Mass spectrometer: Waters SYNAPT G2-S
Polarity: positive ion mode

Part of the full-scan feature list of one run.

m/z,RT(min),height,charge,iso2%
157.133,0.60,9.1e3,-,-
882.569,0.70,1.2e4,1,-
175.119,0.70,7.4e3,-,-
156.077,0.75,4.7e3,-,-
110.071,0.75,4.7e3,-,-
1045.667,0.75,3.6e3,-,-
1030.661,0.75,3.6e3,-,-
1133.725,0.75,3.5e3,-,-
961.614,0.75,3.5e3,-,-
854.554,0.75,3.4e3,-,-
941.607,0.75,3.2e3,1,-
939.603,0.75,2.8e3,-,-
1118.717,0.81,3.3e3,-,-
950.727,0.81,2.7e3,-,-
221.123,0.86,2.9e3,-,-
408.308,0.91,1.3e4,-,-
424.283,0.91,6.8e3,-,-
252.145,0.91,5.2e3,-,-
409.280,0.96,9.3e3,-,-
1101.718,0.96,3.7e3,-,-
596.289,0.96,3.0e3,-,-
150.113,1.04,9.8e3,-,-
317.115,1.04,4.0e3,-,-
224.128,1.04,3.1e3,-,-
200.074,1.09,2.7e3,-,-
105.954,1.09,1.7e3,-,-
177.128,1.14,3.1e3,-,-
176.092,1.14,2.5e3,-,-
407.188,1.14,1.8e3,-,-
548.393,1.14,1.8e3,-,-
149.108,1.19,3.0e3,-,-
437.314,1.24,4.0e3,-,-
421.339,1.24,3.0e3,-,-
216.129,1.24,2.2e3,-,-
313.273,1.29,2.7e3,-,-
683.928,1.29,1.9e3,-,-
604.410,1.29,1.7e3,-,-
601.875,1.29,1.7e3,-,-
372.347,1.34,1.0e4,-,-
556.442,1.34,7.3e3,-,-
